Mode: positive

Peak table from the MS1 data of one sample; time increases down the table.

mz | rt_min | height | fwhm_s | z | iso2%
674.774 | 0.73 | 6.0e1 | 4 | - | -
300.883 | 0.73 | 5.1e1 | 4 | - | -
222.903 | 0.73 | 3.6e1 | 3 | - | -
446.806 | 0.73 | 3.5e1 | 4 | - | -
538.850 | 0.73 | 2.2e1 | 3 | - | -
203.965 | 0.73 | 2.2e1 | 4 | - | -
244.863 | 0.74 | 7.3e1 | 3 | - | -
185.960 | 0.74 | 3.0e1 | 4 | - | -
305.125 | 0.86 | 6.1e1 | 5 | - | -
131.059 | 0.86 | 5.6e1 | 4 | - | -
177.060 | 0.86 | 3.8e1 | 4 | - | -
258.099 | 0.86 | 3.6e1 | 4 | - | -
300.042 | 0.86 | 3.4e1 | 2 | - | -
118.088 | 0.86 | 3.0e1 | 2 | - | -
203.047 | 0.87 | 4.7e1 | 4 | - | -
708.158 | 0.92 | 3.8e1 | 2 | - | -
157.012 | 0.92 | 3.0e1 | 5 | - | -
134.049 | 0.93 | 6.1e1 | 6 | - | -
1048.205 | 0.93 | 5.3e1 | 2 | - | -
1227.260 | 0.93 | 4.6e1 | 3 | 1 | -
1749.879 | 0.94 | 7.4e1 | 3 | - | -
136.065 | 0.94 | 6.7e1 | 2 | - | -
115.043 | 0.94 | 6.2e1 | 4 | - | -
322.069 | 0.94 | 5.5e1 | 3 | - | -
697.161 | 0.94 | 4.4e1 | 2 | - | -
525.625 | 0.94 | 3.6e1 | 3 | - | -
204.084 | 0.94 | 3.4e1 | 3 | - | -
184.071 | 0.94 | 3.1e1 | 8 | - | -
1543.199 | 0.95 | 7.2e1 | 4 | - | -
381.523 | 0.95 | 5.1e1 | 3 | - | -
576.051 | 0.95 | 5.0e1 | 4 | - | -
631.096 | 0.95 | 3.2e1 | 3 | - | -
1581.160 | 0.96 | 4.2e1 | 4 | - | -
367.097 | 0.96 | 3.1e1 | 4 | - | -
185.008 | 0.96 | 6.2e1 | 3 | - | -
553.022 | 0.97 | 4.4e1 | 3 | - | -
210.937 | 0.97 | 3.0e1 | 3 | - | -
227.010 | 0.98 | 5.2e1 | 3 | - | -
169.013 | 0.98 | 5.1e1 | 5 | - | -
585.065 | 0.98 | 4.9e1 | 3 | - | -
518.963 | 0.98 | 4.9e1 | 5 | - | -
1241.055 | 0.98 | 3.4e1 | 4 | - | -
304.138 | 0.98 | 1.9e1 | 3 | - | -
105.113 | 0.98 | 1.7e1 | 7 | - | -
175.113 | 0.99 | 3.2e1 | 6 | - | -
143.038 | 0.99 | 2.3e1 | 4 | - | -
896.986 | 1.00 | 3.9e1 | 6 | - | -
174.888 | 1.00 | 2.7e1 | 8 | - | -
454.982 | 1.01 | 6.4e1 | 4 | - | -
222.936 | 1.01 | 3.5e1 | 5 | - | -
500.996 | 1.01 | 2.7e1 | 6 | - | -
279.025 | 1.03 | 3.2e1 | 2 | - | -
165.052 | 1.03 | 2.5e1 | 17 | - | -
123.052 | 1.03 | 2.4e1 | 5 | - | -
508.990 | 1.03 | 2.3e1 | 7 | - | -
494.992 | 1.03 | 2.2e1 | 4 | - | -
797.071 | 1.04 | 6.3e1 | 3 | - | -
499.083 | 1.04 | 3.5e1 | 4 | - | -
738.079 | 1.04 | 3.5e1 | 4 | - | -
590.981 | 1.04 | 1.9e1 | 4 | - | -
843.081 | 1.04 | 1.8e1 | 4 | - | -
384.062 | 1.05 | 6.3e1 | 3 | - | -
775.058 | 1.05 | 2.3e1 | 3 | - | -
305.126 | 1.05 | 1.8e1 | 5 | - | -
396.016 | 1.06 | 4.3e1 | 6 | - | -
476.132 | 1.06 | 3.4e1 | 4 | - | -
189.034 | 1.06 | 2.1e1 | 3 | - | -
836.061 | 1.06 | 1.5e1 | 5 | - | -
145.050 | 1.06 | 1.5e1 | 6 | - | -
382.229 | 1.06 | 1.4e1 | 3 | - | -
134.046 | 1.07 | 3.4e1 | 9 | - | -
293.057 | 1.08 | 1.8e1 | 5 | - | -
149.056 | 1.10 | 1.4e1 | 6 | - | -
189.038 | 1.11 | 2.8e1 | 6 | - | -
175.111 | 1.11 | 1.3e1 | 6 | - | -
141.963 | 1.12 | 1.5e1 | 6 | - | -
543.088 | 1.13 | 2.9e1 | 8 | - | -
490.156 | 1.13 | 2.6e1 | 3 | - | -
138.057 | 1.13 | 2.4e1 | 10 | - | -
145.053 | 1.13 | 1.3e1 | 4 | - | -
123.047 | 1.14 | 3.1e1 | 12 | - | -
205.947 | 1.14 | 2.2e1 | 6 | - | -
322.954 | 1.14 | 2.1e1 | 6 | - | -
384.051 | 1.15 | 1.7e1 | 5 | - | -
265.005 | 1.18 | 3.6e1 | 7 | - | -
143.034 | 1.18 | 2.1e1 | 5 | - | -
275.977 | 1.20 | 3.3e1 | 5 | - | -
432.999 | 1.20 | 2.3e1 | 4 | - | -
139.043 | 1.20 | 2.3e1 | 2 | - | -
451.017 | 1.20 | 1.4e1 | 5 | - | -
189.033 | 1.21 | 2.5e1 | 7 | - | -
139.004 | 1.23 | 3.1e1 | 5 | - | -
451.953 | 1.23 | 1.6e1 | 6 | - | -
247.032 | 1.24 | 4.2e1 | 5 | - | -
588.013 | 1.24 | 1.7e1 | 8 | - | -
158.963 | 1.25 | 1.5e1 | 4 | - | -
589.026 | 1.26 | 2.7e1 | 5 | - | -
494.981 | 1.27 | 1.9e1 | 6 | - | -
230.991 | 1.28 | 3.2e1 | 5 | - | -
242.988 | 1.29 | 1.6e1 | 4 | - | -
